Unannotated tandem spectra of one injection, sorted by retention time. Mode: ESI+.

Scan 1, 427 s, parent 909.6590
101.0922; 14 / 108.0850; 47 / 115.0736; 34 / 117.0881; 60 / 137.1061; 35 / 159.1340; 12 / 166.1298; 34 / 175.1322; 100 / 176.1370; 13 / 195.1419; 15 / 196.1491; 18 / 204.1520; 32 / 224.1698; 17 / 233.1753; 56 / 234.1760; 14 / 255.2336; 22 / 291.2232; 40 / 349.2550; 16 / 433.2982; 17 / 475.2905; 12 / 599.4257; 17 / 601.4895; 17

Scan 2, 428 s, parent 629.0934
135.0839; 13 / 137.0102; 9 / 157.1008; 8 / 166.1213; 12 / 175.0982; 12 / 186.1204; 9 / 232.1118; 11 / 233.1722; 11 / 248.1667; 8 / 251.1347; 8 / 255.0572; 8 / 331.7234; 9 / 348.6793; 8 / 423.2162; 11 / 430.8272; 14 / 562.7719; 10 / 569.0206; 11 / 625.3845; 11 / 626.5140; 11 / 627.3382; 9 / 627.4904; 12 / 629.0942; 100

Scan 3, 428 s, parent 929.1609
99.0771; 64 / 157.1239; 45 / 215.1450; 69 / 234.1896; 45 / 264.1775; 43 / 292.7104; 57 / 362.0536; 48 / 374.2703; 37 / 417.7745; 40 / 482.3853; 43 / 487.3280; 53 / 503.3186; 52 / 507.3334; 46 / 563.3707; 60 / 563.4138; 43 / 621.4259; 100 / 679.4548; 61 / 737.5074; 52 / 738.4915; 40 / 795.5779; 51 / 927.1732; 46 / 929.1640; 96

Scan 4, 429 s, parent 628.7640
108.0815; 13 / 137.1082; 18 / 141.0508; 9 / 175.0873; 12 / 194.1079; 10 / 221.0185; 12 / 224.0710; 18 / 261.1375; 20 / 287.0199; 10 / 311.2556; 12 / 343.0510; 10 / 380.2562; 15 / 423.9782; 10 / 447.2899; 19 / 458.2044; 13 / 466.8053; 11 / 516.3364; 11 / 608.0577; 10 / 625.0391; 13 / 625.5083; 20 / 626.3052; 13 / 628.7591; 100

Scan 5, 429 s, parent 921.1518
99.0758; 72 / 117.0874; 54 / 175.1301; 90 / 186.1233; 51 / 215.1481; 57 / 233.1735; 44 / 244.1658; 42 / 273.1876; 100 / 302.2088; 67 / 331.2321; 46 / 360.2492; 39 / 389.2525; 51 / 447.2977; 41 / 505.3303; 39 / 563.3766; 48 / 621.4240; 54 / 679.4530; 38 / 795.5371; 40 / 853.5779; 55 / 911.6288; 44 / 917.1125; 40 / 917.6227; 38

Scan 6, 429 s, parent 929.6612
117.0876; 55 / 175.1315; 79 / 206.1520; 32 / 215.1498; 38 / 233.1794; 33 / 244.1716; 50 / 310.1915; 30 / 313.2056; 68 / 323.2316; 40 / 324.2172; 31 / 331.2219; 42 / 447.2906; 58 / 487.3164; 37 / 563.3708; 32 / 621.4038; 64 / 679.4733; 53 / 737.5212; 67 / 795.5307; 47 / 836.0071; 33 / 853.6086; 32 / 921.6524; 32 / 929.6610; 100

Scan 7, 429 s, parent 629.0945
81.0663; 9 / 115.0732; 28 / 117.0883; 6 / 118.0934; 7 / 137.1017; 7 / 193.1065; 7 / 195.1010; 7 / 196.0509; 7 / 211.1527; 7 / 244.1648; 7 / 267.1740; 10 / 291.1640; 7 / 297.0568; 10 / 377.3261; 6 / 387.3427; 7 / 437.2801; 6 / 447.2895; 13 / 563.3775; 10 / 565.8470; 8 / 623.5638; 6 / 626.5572; 9 / 629.0953; 100

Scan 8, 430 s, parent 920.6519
101.0911; 45 / 115.0745; 26 / 117.0870; 95 / 157.1227; 39 / 175.1319; 54 / 186.1239; 37 / 215.1458; 46 / 233.1720; 46 / 235.1643; 28 / 244.1657; 100 / 273.1876; 100 / 302.2079; 59 / 331.2276; 53 / 360.2487; 39 / 389.2534; 46 / 505.3374; 29 / 563.3846; 32 / 621.4229; 48 / 679.4573; 37 / 737.5048; 48 / 795.5418; 40 / 853.5865; 26

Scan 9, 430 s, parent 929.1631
99.0760; 45 / 108.0850; 25 / 117.0916; 45 / 170.0952; 31 / 177.1194; 27 / 214.1385; 25 / 215.1667; 39 / 233.1710; 33 / 235.1653; 34 / 265.1900; 24 / 272.1476; 26 / 448.3111; 25 / 563.3807; 45 / 563.9011; 33 / 564.3737; 40 / 621.4103; 25 / 622.4303; 34 / 679.4724; 50 / 795.5450; 25 / 813.2271; 26 / 853.5912; 32 / 929.1680; 100

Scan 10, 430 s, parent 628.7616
108.0812; 11 / 115.0704; 9 / 117.0892; 21 / 137.1025; 8 / 139.0699; 9 / 155.0768; 11 / 233.1712; 13 / 255.1594; 13 / 290.1573; 12 / 351.2305; 14 / 372.6765; 10 / 381.2405; 9 / 387.7148; 8 / 429.2898; 8 / 441.3089; 8 / 467.3103; 12 / 481.2805; 9 / 485.3584; 8 / 493.3144; 8 / 566.3179; 9 / 625.9103; 8 / 628.7576; 100

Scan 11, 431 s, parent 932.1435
101.0921; 2 / 175.1329; 2 / 186.1234; 2 / 206.1358; 1 / 233.1709; 2 / 235.1606; 2 / 244.1726; 2 / 389.2667; 2 / 447.2852; 2 / 563.3723; 2 / 563.4093; 1 / 621.4236; 3 / 679.4514; 2 / 680.4545; 2 / 737.5145; 2 / 795.5468; 1 / 929.0630; 1 / 929.1652; 13 / 929.2733; 2 / 929.6613; 16 / 930.1697; 8 / 932.1429; 100

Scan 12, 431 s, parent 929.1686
175.1331; 46 / 177.1176; 21 / 186.1214; 21 / 215.1633; 28 / 217.1845; 23 / 302.2122; 50 / 309.2788; 20 / 429.2781; 24 / 505.3300; 36 / 563.3774; 24 / 603.4012; 23 / 621.4141; 20 / 622.4177; 29 / 679.4630; 40 / 737.4971; 26 / 795.5397; 33 / 796.5510; 31 / 893.5962; 29 / 912.6262; 22 / 926.6900; 23 / 927.3517; 26 / 929.1715; 100

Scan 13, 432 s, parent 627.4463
104.0739; 5 / 108.0858; 6 / 193.7746; 12 / 194.1122; 6 / 232.1233; 6 / 243.1941; 6 / 249.0608; 6 / 271.1619; 6 / 271.8376; 7 / 319.1772; 6 / 328.1722; 8 / 389.0341; 6 / 409.7733; 8 / 438.8004; 6 / 505.3465; 5 / 560.0328; 7 / 568.3787; 7 / 592.1284; 6 / 623.0341; 8 / 624.0305; 100 / 624.5300; 11 / 625.0343; 22

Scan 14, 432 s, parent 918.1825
99.0782; 54 / 101.0923; 44 / 117.0869; 90 / 157.1215; 59 / 175.1336; 81 / 186.1227; 93 / 206.1375; 64 / 215.1440; 89 / 233.1761; 75 / 244.1622; 48 / 273.1863; 90 / 302.2070; 100 / 331.2340; 51 / 389.2572; 47 / 447.2924; 59 / 505.3430; 48 / 563.3822; 52 / 564.3841; 41 / 621.4221; 54 / 679.4576; 56 / 737.5074; 63 / 854.5849; 40

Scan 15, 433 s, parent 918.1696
99.0765; 39 / 101.0929; 62 / 117.0881; 69 / 157.1202; 35 / 175.1314; 100 / 186.1227; 91 / 215.1441; 38 / 233.1746; 50 / 244.1639; 77 / 273.1892; 47 / 302.2067; 63 / 331.2087; 34 / 360.2473; 37 / 389.2562; 65 / 447.2927; 45 / 505.3373; 44 / 563.3777; 49 / 621.4214; 58 / 679.4576; 90 / 737.4897; 40 / 795.5490; 49 / 853.5870; 36

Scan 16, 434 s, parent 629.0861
115.0715; 12 / 117.0887; 20 / 137.0524; 11 / 166.1288; 13 / 174.1305; 12 / 175.1302; 18 / 226.8010; 11 / 232.1122; 14 / 233.1721; 25 / 271.8292; 12 / 283.2770; 15 / 287.2552; 11 / 367.2713; 11 / 407.3091; 14 / 409.7727; 19 / 427.0194; 13 / 505.3398; 23 / 530.3206; 11 / 561.3792; 11 / 563.3832; 16 / 621.4149; 18 / 629.0908; 100

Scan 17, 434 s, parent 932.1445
117.0854; 2 / 157.1038; 3 / 157.1186; 4 / 159.1355; 2 / 175.1291; 2 / 186.1236; 4 / 199.1716; 2 / 215.1466; 4 / 274.1960; 2 / 360.7684; 2 / 447.2892; 4 / 505.3391; 2 / 564.3912; 2 / 621.4111; 3 / 737.5056; 3 / 738.5145; 2 / 795.5540; 3 / 915.4188; 2 / 929.1712; 7 / 929.6761; 11 / 930.1701; 7 / 932.1453; 100

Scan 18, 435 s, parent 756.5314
99.0752; 19 / 115.1099; 10 / 117.0852; 19 / 119.0837; 10 / 146.1068; 10 / 159.1396; 13 / 173.1454; 12 / 205.9732; 8 / 244.0627; 10 / 255.1933; 11 / 361.7553; 10 / 371.2536; 9 / 409.2831; 15 / 411.3570; 14 / 438.2861; 11 / 514.3648; 9 / 523.8680; 10 / 640.8886; 9 / 670.9559; 13 / 754.5452; 28 / 754.7360; 17 / 756.5334; 100

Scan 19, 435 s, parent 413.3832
95.0801; 3 / 97.0623; 3 / 98.0599; 5 / 109.0614; 8 / 133.1022; 3 / 135.1199; 4 / 147.1177; 4 / 149.1344; 3 / 177.9603; 3 / 219.1714; 4 / 268.9818; 5 / 317.9732; 3 / 333.2107; 5 / 349.0163; 4 / 366.3863; 5 / 393.2155; 5 / 395.3708; 3 / 396.3758; 3 / 397.2153; 3 / 411.1917; 4 / 411.3588; 4 / 413.3777; 100

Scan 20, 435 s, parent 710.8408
117.0874; 24 / 137.1071; 13 / 166.1239; 32 / 175.1327; 49 / 191.0773; 11 / 215.1481; 22 / 262.1875; 12 / 273.1875; 15 / 307.3244; 11 / 314.0756; 10 / 333.1985; 13 / 365.1367; 100 / 366.1421; 27 / 367.0840; 10 / 390.2591; 12 / 570.6603; 10 / 624.5300; 10 / 641.0861; 11 / 680.4818; 17 / 707.4700; 12 / 707.5776; 23 / 708.5814; 25

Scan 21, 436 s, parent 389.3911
91.0508; 4 / 151.0897; 4 / 197.1474; 2 / 205.1686; 2 / 207.0338; 3 / 231.1248; 3 / 246.1080; 3 / 266.9984; 3 / 279.0907; 3 / 281.0018; 2 / 291.0159; 2 / 295.1200; 2 / 296.3330; 45 / 297.3381; 10 / 298.0720; 2 / 318.9574; 4 / 326.9563; 3 / 361.4035; 4 / 371.2355; 2 / 387.1274; 2 / 387.2691; 3 / 389.3966; 100

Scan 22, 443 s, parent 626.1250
117.0884; 5 / 137.1041; 3 / 166.1080; 2 / 212.9123; 4 / 233.1783; 5 / 245.9348; 3 / 247.9302; 3 / 248.9185; 2 / 269.9322; 2 / 331.9540; 3 / 455.9911; 2 / 477.9980; 2 / 478.9958; 3 / 539.9963; 2 / 541.0057; 10 / 622.0240; 17 / 623.0325; 100 / 624.0319; 21

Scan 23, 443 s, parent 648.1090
89.0573; 5 / 115.9548; 5 / 117.0901; 11 / 118.0896; 6 / 139.9985; 6 / 175.1287; 12 / 221.1081; 5 / 228.8169; 6 / 267.1806; 6 / 303.1165; 5 / 337.1040; 100 / 338.1031; 15 / 358.1836; 5 / 386.2247; 5 / 389.2471; 8 / 447.2938; 7 / 467.3175; 5 / 505.3302; 6 / 518.6554; 17 / 626.5744; 5 / 643.7402; 7 / 648.1055; 83

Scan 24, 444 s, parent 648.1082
108.0816; 4 / 137.1031; 5 / 175.1328; 10 / 186.1219; 6 / 193.7734; 8 / 194.1104; 6 / 204.1041; 5 / 255.1632; 5 / 265.1948; 5 / 287.1982; 6 / 318.2018; 6 / 331.2041; 6 / 337.1075; 100 / 338.1011; 12 / 338.1268; 10 / 349.6932; 5 / 377.3362; 4 / 404.2083; 4 / 474.1577; 6 / 564.7198; 5 / 591.7513; 6 / 648.1051; 89

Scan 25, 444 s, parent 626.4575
108.0823; 9 / 115.0731; 4 / 117.0871; 12 / 137.1050; 3 / 175.1317; 4 / 193.1413; 3 / 212.9151; 4 / 245.9397; 3 / 269.9346; 3 / 291.2166; 3 / 309.2229; 3 / 331.9443; 3 / 351.9472; 3 / 477.9859; 3 / 478.9907; 3 / 541.0101; 8 / 542.0125; 3 / 559.0159; 3 / 622.0296; 4 / 622.9253; 3 / 623.0300; 100 / 624.0341; 23

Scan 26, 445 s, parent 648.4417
81.0295; 3 / 99.0756; 4 / 117.0882; 8 / 153.0043; 4 / 157.0981; 3 / 175.1311; 3 / 181.7872; 3 / 195.0452; 3 / 236.1647; 4 / 247.8311; 3 / 253.1888; 4 / 313.1978; 5 / 337.1052; 100 / 338.1090; 9 / 364.2514; 3 / 371.2428; 4 / 467.8096; 3 / 495.2997; 4 / 545.3690; 3 / 559.3442; 3 / 634.6413; 3 / 648.4406; 76

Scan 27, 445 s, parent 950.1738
87.0381; 25 / 117.0885; 49 / 157.1196; 24 / 177.1169; 19 / 206.1411; 25 / 215.1446; 43 / 244.1681; 100 / 302.2083; 31 / 331.2256; 56 / 389.2646; 28 / 447.2953; 47 / 448.2956; 23 / 505.3385; 44 / 561.3641; 19 / 563.3886; 32 / 679.4782; 33 / 680.4615; 38 / 737.4971; 42 / 795.5411; 32 / 854.6090; 21 / 911.6346; 19 / 950.1803; 20

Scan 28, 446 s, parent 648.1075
81.0225; 4 / 87.0521; 3 / 175.1320; 6 / 203.0953; 4 / 213.7862; 4 / 215.1472; 3 / 226.8013; 3 / 248.1656; 5 / 291.1971; 3 / 337.1050; 50 / 338.1202; 5 / 339.1122; 4 / 349.2644; 3 / 389.2484; 3 / 415.7289; 3 / 438.3025; 4 / 443.2602; 3 / 506.3101; 3 / 604.6160; 3 / 627.8357; 3 / 629.9301; 3 / 648.1051; 100

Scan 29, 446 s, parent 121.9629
82.0623; 11 / 121.9623; 100

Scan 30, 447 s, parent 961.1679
159.1190; 1 / 179.0659; 1 / 261.1050; 1 / 306.9368; 2 / 321.1928; 1 / 430.7973; 2 / 504.9385; 2 / 548.0939; 1 / 559.2764; 2 / 563.3640; 2 / 645.4188; 1 / 716.2799; 2 / 795.5364; 2 / 796.5355; 2 / 910.0598; 2 / 911.5065; 2 / 958.0970; 2 / 958.1985; 3 / 958.6735; 3 / 959.1910; 2 / 959.3867; 1 / 961.1639; 100

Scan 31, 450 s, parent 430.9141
90.9694; 13 / 115.9665; 3 / 158.9622; 26 / 201.8944; 3 / 223.9482; 6 / 226.9519; 100 / 275.0518; 4 / 287.0552; 3 / 287.0897; 4 / 304.8932; 3 / 311.2955; 11 / 312.2974; 5 / 312.3268; 3 / 315.0662; 3 / 348.9948; 6 / 362.9203; 4 / 372.0385; 3 / 373.9988; 3 / 375.0147; 3 / 402.8215; 3 / 403.1719; 4 / 429.2119; 3

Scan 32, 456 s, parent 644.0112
118.0699; 7 / 131.9296; 5 / 194.9322; 6 / 206.0219; 5 / 240.9108; 6 / 258.9633; 7 / 337.7253; 6 / 399.2205; 4 / 458.2256; 5 / 459.3536; 5 / 470.3056; 6 / 497.7130; 5 / 519.9806; 5 / 521.0262; 5 / 557.7136; 6 / 564.7488; 6 / 589.9342; 6 / 590.3306; 5 / 594.5254; 5 / 614.9954; 5 / 630.6864; 5 / 644.0115; 100

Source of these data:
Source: Homo sapiens
Acquired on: maXis
Sample: material: skin; clinical group: healthy
Data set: DrugMetabolism
Keywords: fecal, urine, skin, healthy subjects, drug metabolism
